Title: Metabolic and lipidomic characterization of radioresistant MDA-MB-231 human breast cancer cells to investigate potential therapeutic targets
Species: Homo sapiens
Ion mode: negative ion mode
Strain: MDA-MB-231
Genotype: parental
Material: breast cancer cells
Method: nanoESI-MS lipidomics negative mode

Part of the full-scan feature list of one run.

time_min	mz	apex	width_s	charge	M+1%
0.94	887.6	8.2e3	2	-	-
0.94	535.4	9.7e3	2	-	-
0.94	587.0	9.2e3	6	-	-
0.95	564.1	1.2e4	10	-	-
0.95	561.8	8.5e3	12	-	-
0.95	863.6	6.4e3	6	-	-
0.95	561.3	7.9e3	1	-	-
0.95	761.0	7.1e3	7	-	-
0.95	535.1	1.4e4	10	1	55
0.95	565.1	1.3e4	10	-	-
0.96	562.6	1.6e4	2	-	-
0.96	594.2	9.2e3	4	-	-
0.96	587.2	8.8e3	2	-	-
0.96	761.2	6.5e3	8	-	-
0.97	561.1	8.7e3	10	-	-
0.97	584.9	1.5e4	9	1	57
0.97	563.8	1.2e4	3	-	-
0.97	788.6	1.1e4	1	-	-
0.97	534.6	8.1e3	2	-	-
0.97	560.7	7.2e3	1	-	-
0.97	565.0	1.2e4	1	-	-
0.97	787.4	7.7e3	1	-	-
0.98	566.2	8.4e3	9	-	-
0.98	788.3	1.1e4	9	-	-
0.98	584.0	7.4e3	6	-	-
0.98	887.6	7.6e3	12	-	-
0.98	509.0	6.6e3	10	-	-
0.99	608.1	6.5e3	6	-	-
0.99	594.1	9.6e3	5	-	-
0.99	786.5	1.2e4	7	-	-
0.99	564.5	1.0e4	3	-	-
0.99	747.6	8.0e3	4	-	-
0.99	558.9	6.7e3	5	-	-
0.99	835.7	6.7e3	5	-	-
0.99	559.4	7.1e3	2	-	-
1.00	760.5	9.0e3	4	-	-
1.00	760.7	9.0e3	4	-	-
1.00	808.2	6.8e3	12	-	-
1.00	565.7	9.5e3	2	-	-
1.00	759.9	7.5e3	7	-	-
1.00	562.4	1.1e4	2	-	-
1.01	535.3	1.3e4	1	-	-
1.01	563.8	1.0e4	2	-	-
1.01	586.8	9.9e3	8	-	-
1.01	807.3	6.6e3	10	-	-
1.01	565.1	1.2e4	10	-	-
1.02	786.3	1.4e4	15	-	-
1.02	537.2	1.3e4	2	-	-
1.02	559.0	8.6e3	9	-	-
1.02	585.2	1.5e4	3	-	-
1.02	560.6	7.4e3	7	-	-
1.03	534.8	8.7e3	1	-	-
1.03	786.6	1.2e4	17	-	-
1.03	564.3	1.2e4	1	-	-
1.03	584.2	1.1e4	5	-	-
1.03	785.8	1.3e4	8	-	-
1.03	609.1	7.4e3	4	-	-
1.04	562.0	8.8e3	8	-	-
1.04	582.7	6.5e3	2	-	-
1.04	788.5	1.2e4	6	-	-
1.04	608.9	7.5e3	9	-	-
1.04	586.5	7.2e3	6	-	-
1.04	747.6	6.9e3	6	1	63
1.04	565.9	6.9e3	4	-	-
1.04	534.7	8.1e3	1	-	-
1.04	539.2	6.7e3	6	-	-
1.05	761.2	6.8e3	12	-	-
1.05	582.9	6.6e3	5	-	-
1.05	537.1	1.7e4	21	-	-
1.05	807.8	6.8e3	13	-	-
1.06	787.2	1.0e4	18	-	-
1.06	566.1	8.9e3	19	-	-
1.07	559.2	7.7e3	2	-	-
1.07	536.1	1.0e4	7	-	-
1.07	535.4	1.0e4	3	-	-
1.07	562.0	8.6e3	6	-	-
1.07	760.4	8.3e3	4	-	-
1.07	537.2	1.3e4	2	-	-
1.07	584.2	9.8e3	6	-	-
1.08	564.8	1.1e4	3	-	-
1.08	586.8	1.0e4	5	-	-
1.08	785.5	8.4e3	1	-	-
1.09	887.7	7.8e3	1	1	48
1.09	885.8	7.4e3	1	1	74
1.09	582.7	7.1e3	16	-	-
1.09	564.1	1.3e4	6	-	-
1.09	788.2	1.2e4	4	1	54
1.10	608.6	7.5e3	15	-	-
1.10	587.3	7.1e3	2	-	-
1.10	584.5	1.3e4	2	-	-
1.10	786.0	1.3e4	9	-	-
1.10	788.4	1.1e4	7	1	58
1.10	561.0	9.8e3	17	-	-
1.10	760.2	9.1e3	18	-	-
1.11	807.9	6.7e3	4	-	-
1.11	563.7	1.3e4	1	-	-
1.12	594.2	9.9e3	8	-	-
1.12	863.7	6.6e3	3	1	50
1.12	565.3	1.1e4	1	-	-
1.12	558.9	7.3e3	7	-	-
1.12	566.3	6.9e3	4	-	-
1.13	565.1	1.4e4	9	-	-
1.13	535.0	1.3e4	5	-	-
1.13	594.2	1.0e4	5	-	-
1.13	564.4	1.2e4	3	-	-
1.13	562.0	8.6e3	7	-	-
1.14	587.0	9.9e3	8	-	-
1.14	885.7	1.0e4	1	-	-
1.15	536.4	9.1e3	2	-	-
1.15	835.6	6.8e3	3	-	-
1.15	786.0	1.4e4	16	-	-
1.15	584.6	1.2e4	2	-	-
1.15	885.6	1.2e4	3	-	-
1.15	563.9	1.2e4	9	-	-
1.15	534.9	9.9e3	1	-	-
1.15	760.5	8.8e3	4	-	-
1.16	558.8	7.9e3	7	-	-
1.16	509.1	6.8e3	6	1	47
1.16	610.9	6.6e3	6	-	-
1.16	608.2	6.8e3	9	-	-
1.16	563.0	2.2e4	17	-	-
1.16	747.6	6.7e3	8	-	-
1.17	564.6	9.6e3	3	-	-
1.17	887.6	7.7e3	5	1	59
1.17	582.8	6.6e3	8	-	-
1.17	787.8	8.0e3	6	-	-
1.17	534.9	1.1e4	2	-	-
1.17	585.2	1.5e4	5	-	-
1.17	585.9	9.5e3	14	-	-
1.17	885.6	8.7e3	3	-	-
1.17	760.2	8.3e3	5	-	-
1.18	583.8	7.2e3	7	-	-
1.18	594.2	1.0e4	6	1	46
1.18	584.2	8.9e3	6	-	-
1.19	563.3	1.8e4	1	-	-
1.19	785.9	1.2e4	1	-	-
1.19	586.8	9.7e3	8	-	-
1.19	807.5	6.7e3	7	-	-
1.19	560.6	6.4e3	2	-	-
1.19	584.8	1.7e4	16	-	-
1.19	536.0	8.2e3	17	-	-
1.19	608.7	8.0e3	18	-	-
1.19	747.7	6.6e3	1	-	-
1.20	535.2	1.1e4	2	-	-
1.20	585.2	1.3e4	1	-	-
1.20	594.5	7.5e3	2	-	-
1.21	565.3	1.1e4	3	-	-
1.21	586.7	9.0e3	2	-	-
1.21	887.6	7.5e3	8	-	-
1.21	560.8	7.7e3	1	-	-
1.21	535.1	1.2e4	7	-	-
1.21	886.6	6.7e3	6	-	-
1.21	785.6	1.2e4	5	-	-
1.22	789.5	6.7e3	14	-	-
1.22	564.1	1.3e4	10	-	-
1.22	788.0	9.1e3	6	-	-
1.22	536.4	6.5e3	2	-	-
1.22	885.7	9.7e3	1	-	-
1.22	760.4	9.7e3	4	-	-
1.22	562.0	9.3e3	10	-	-
1.23	559.0	8.2e3	16	-	-
1.23	563.0	2.0e4	3	-	-
1.23	585.8	9.4e3	10	-	-
1.23	561.3	8.6e3	7	-	-
1.24	584.0	8.5e3	5	-	-
1.24	788.4	1.4e4	10	-	-
1.24	537.3	1.2e4	1	-	-
1.24	610.5	6.7e3	26	-	-
1.24	594.2	9.5e3	8	-	-
1.24	584.5	1.2e4	4	-	-
1.24	786.9	9.5e3	9	-	-
1.25	565.0	1.4e4	11	-	-
1.25	785.2	6.6e3	2	-	-
1.25	536.3	7.5e3	1	-	-
1.25	509.1	6.6e3	13	-	-
1.25	611.1	6.5e3	8	-	-
1.25	565.2	9.9e3	1	-	-
1.25	562.0	9.7e3	12	-	-
1.26	747.6	7.3e3	8	1	72
1.26	537.0	1.8e4	35	-	-
1.26	759.7	6.9e3	7	-	-
1.26	786.1	1.3e4	17	-	-
1.26	788.4	1.1e4	7	-	-
1.26	534.9	1.1e4	2	-	-
1.26	586.9	1.0e4	5	-	-
1.27	885.6	9.7e3	9	-	-
1.28	535.1	1.3e4	7	-	-
1.28	536.3	8.7e3	3	-	-
1.28	561.2	9.7e3	5	-	-
1.28	563.3	1.9e4	2	-	-
1.29	582.5	6.6e3	9	-	-
1.29	807.8	6.6e3	10	-	-
1.29	585.0	1.6e4	9	-	-
1.29	761.2	6.6e3	11	-	-
1.30	536.8	1.3e4	3	-	-
1.30	584.2	1.1e4	6	-	-
1.30	583.0	8.1e3	12	-	-
1.30	539.1	7.0e3	9	-	-
1.30	563.0	2.1e4	6	-	-
1.30	760.4	9.0e3	24	1	63
1.30	585.2	1.2e4	1	-	-
1.30	608.7	8.0e3	17	-	-
1.31	788.1	9.1e3	2	-	-
1.31	564.9	1.4e4	13	-	-
1.31	586.0	8.2e3	5	-	-
1.31	887.6	7.7e3	5	-	-
1.32	587.0	9.5e3	6	-	-
1.32	787.3	8.7e3	17	-	-
1.32	566.2	8.2e3	9	-	-
1.32	610.4	7.0e3	21	-	-
1.33	759.8	7.2e3	4	-	-
1.33	537.2	1.4e4	1	-	-
1.33	789.2	7.3e3	11	1	64
1.33	807.7	7.1e3	17	-	-
1.33	835.6	6.4e3	6	-	-
1.33	760.7	7.4e3	2	-	-
1.34	536.5	8.1e3	1	-	-
1.34	786.7	1.0e4	4	-	-
1.34	564.5	9.2e3	1	-	-
1.34	563.9	1.2e4	4	-	-
1.35	609.1	8.7e3	8	-	-
1.35	565.8	7.6e3	4	-	-
1.35	509.1	6.7e3	6	-	-
1.35	534.5	7.9e3	3	-	-
1.35	887.6	7.7e3	7	-	-
1.35	747.6	7.1e3	3	1	72
1.36	786.2	1.3e4	3	-	-
1.36	563.2	1.9e4	2	-	-
1.36	566.2	8.0e3	9	-	-
1.36	539.1	6.9e3	5	-	-
1.36	584.5	1.3e4	5	-	-
1.36	586.9	1.1e4	14	-	-
1.37	586.6	8.1e3	7	-	-
1.37	536.2	1.1e4	19	-	-
1.37	587.3	7.3e3	2	-	-
1.37	586.0	8.5e3	6	-	-
1.37	885.6	1.1e4	4	-	-
1.37	559.0	8.6e3	13	-	-
1.38	561.9	9.5e3	14	-	-
1.38	536.1	7.7e3	16	-	-
1.38	562.5	1.4e4	2	-	-
1.38	584.1	7.0e3	2	-	-
1.38	788.3	1.1e4	11	-	-
1.38	586.2	8.3e3	14	-	-
1.39	565.3	1.1e4	1	-	-
1.39	594.3	9.1e3	3	-	-
1.39	863.6	6.9e3	7	-	-
1.39	536.7	1.2e4	2	-	-
1.40	887.7	6.7e3	2	1	71
1.40	559.1	7.7e3	6	-	-
1.40	560.7	7.6e3	4	-	-
1.40	786.5	1.2e4	2	-	-
1.41	789.0	7.8e3	4	-	-
1.41	808.1	6.6e3	7	-	-
1.41	759.8	7.5e3	6	-	-
1.41	785.2	7.3e3	3	-	-
1.41	563.9	1.2e4	5	-	-
1.41	594.2	9.7e3	10	-	-
1.41	787.5	8.2e3	11	-	-
1.41	593.8	6.9e3	2	-	-
1.41	747.6	6.7e3	2	-	-
1.41	535.1	1.2e4	9	-	-
1.41	760.2	9.4e3	20	-	-
1.41	609.2	7.1e3	3	-	-
1.42	585.0	1.5e4	4	1	52
1.42	509.2	6.6e3	4	-	-
1.42	611.0	6.8e3	10	-	-
1.43	564.4	1.0e4	3	-	-
1.43	786.2	1.2e4	1	-	-
1.43	565.0	1.3e4	9	-	-
1.43	787.7	8.5e3	4	-	-
1.43	561.0	9.6e3	11	-	-
1.44	582.9	7.2e3	9	-	-
1.44	786.8	8.4e3	3	-	-
1.44	609.2	6.9e3	1	-	-
1.44	885.6	1.0e4	11	-	-
1.44	788.5	1.1e4	3	1	48
1.44	747.6	6.5e3	2	-	-
1.45	788.5	1.1e4	2	-	-
1.45	608.9	7.4e3	11	-	-
1.45	583.1	7.1e3	14	-	-
1.45	562.8	1.7e4	1	-	-
1.45	583.9	7.6e3	5	-	-
1.46	537.2	1.5e4	3	-	-
1.46	786.1	1.5e4	15	-	-
1.46	584.7	1.4e4	3	-	-
1.46	536.6	9.3e3	1	-	-
1.46	611.0	6.8e3	11	-	-
1.46	608.9	6.9e3	1	-	-
1.47	585.1	1.5e4	5	-	-
1.47	535.1	1.2e4	9	-	-
1.47	561.2	9.2e3	10	-	-
1.47	565.2	1.2e4	6	-	-
1.47	558.7	7.2e3	3	-	-
1.47	562.3	1.0e4	9	-	-
1.48	788.2	1.1e4	10	-	-
1.48	587.0	1.0e4	12	-	-
1.48	747.6	6.5e3	2	-	-
1.48	760.0	8.4e3	5	-	-
1.48	786.8	1.1e4	12	-	-
1.48	885.8	8.4e3	1	-	-
1.49	594.2	1.1e4	10	-	-
1.49	559.0	7.8e3	5	-	-
1.49	887.6	7.3e3	5	-	-
1.49	610.6	6.5e3	19	-	-
1.49	788.6	1.1e4	1	1	58
1.49	539.1	6.8e3	7	-	-
1.49	535.1	1.3e4	7	-	-
1.49	747.6	7.1e3	6	-	-
1.49	786.0	1.3e4	6	-	-
1.49	807.6	6.7e3	8	-	-
1.50	564.7	1.1e4	3	-	-
1.50	566.1	9.7e3	13	-	-
1.50	583.0	6.8e3	7	-	-
1.50	584.7	1.4e4	3	-	-
1.50	564.1	1.3e4	8	-	-
1.50	786.6	1.2e4	2	-	-
1.50	760.6	7.4e3	3	-	-
1.51	761.3	7.3e3	13	-	-
1.51	787.9	7.0e3	3	-	-
1.51	585.8	7.9e3	4	-	-
1.52	565.8	6.9e3	4	-	-
1.52	788.4	1.1e4	4	-	-
1.52	534.6	9.4e3	1	-	-
1.52	887.7	7.4e3	2	-	-
1.52	608.7	6.9e3	4	-	-
1.52	559.3	6.8e3	6	-	-
1.52	585.4	1.2e4	1	-	-
1.53	564.1	1.2e4	6	-	-
1.53	565.1	1.3e4	2	-	-
1.53	584.2	1.1e4	6	-	-
1.53	558.8	8.5e3	6	1	52
1.54	586.0	8.4e3	13	-	-
1.54	787.0	1.0e4	10	-	-
1.54	594.4	7.3e3	1	1	54
1.54	566.2	7.0e3	1	1	53
1.54	582.5	6.4e3	5	-	-
1.54	785.9	1.3e4	4	-	-
1.54	760.5	7.8e3	2	-	-
1.54	509.0	7.4e3	9	1	41
1.54	886.6	6.6e3	6	-	-
1.55	586.2	8.6e3	6	-	-
1.55	610.4	7.0e3	7	-	-
1.55	562.5	1.1e4	2	-	-
1.55	608.5	7.0e3	15	-	-
1.56	584.3	9.5e3	3	-	-
1.56	787.0	8.7e3	5	-	-
1.56	747.6	7.2e3	11	1	75
1.56	564.5	1.1e4	3	-	-
1.56	538.0	6.8e3	5	-	-
1.57	610.9	6.6e3	9	-	-
1.58	807.5	7.5e3	6	-	-
1.58	584.6	1.3e4	1	-	-
1.58	788.4	1.1e4	11	-	-
1.58	561.3	9.6e3	8	-	-
1.58	594.2	9.5e3	2	-	-
1.58	887.8	6.7e3	2	1	72
1.58	608.2	6.5e3	2	-	-
1.58	885.6	1.0e4	4	-	-
1.58	760.1	8.2e3	2	-	-
1.58	761.2	6.5e3	14	-	-
1.59	509.2	6.9e3	11	-	-
1.59	539.0	6.5e3	6	-	-
1.59	608.6	8.4e3	7	-	-
1.60	584.3	9.7e3	2	-	-
1.60	561.0	9.4e3	4	-	-
1.60	788.1	8.8e3	1	-	-
1.61	584.9	1.5e4	7	1	46
1.61	536.2	8.6e3	20	-	-
1.61	610.6	7.0e3	22	-	-
1.61	887.6	7.5e3	6	-	-
1.61	537.3	1.5e4	1	-	-
1.61	760.1	9.7e3	6	-	-
1.61	564.9	1.4e4	25	1	57
1.61	582.9	7.7e3	7	-	-
1.61	566.3	7.1e3	3	-	-
1.61	586.9	9.8e3	9	-	-
1.61	885.5	9.8e3	6	-	-
1.62	535.7	8.6e3	4	-	-
1.62	786.1	1.4e4	12	-	-
1.62	586.3	7.3e3	2	-	-
1.62	563.9	1.1e4	2	-	-
1.62	610.5	6.9e3	9	-	-
1.62	760.3	7.5e3	1	-	-
1.62	584.9	1.6e4	9	-	-
1.63	564.9	1.3e4	9	-	-
1.63	586.5	9.3e3	15	-	-
1.63	785.5	8.2e3	1	-	-
1.63	808.0	6.8e3	8	-	-
1.63	582.8	6.5e3	11	-	-
1.63	584.1	9.1e3	4	-	-
1.63	539.1	6.7e3	5	-	-
1.63	585.8	6.9e3	2	-	-
1.63	594.2	1.1e4	4	-	-
1.64	785.3	7.8e3	3	-	-
1.64	887.6	7.4e3	6	-	-
1.65	562.0	8.8e3	8	-	-
1.65	835.6	7.2e3	4	-	-
1.65	583.3	7.5e3	8	-	-
1.66	534.8	1.1e4	2	-	-
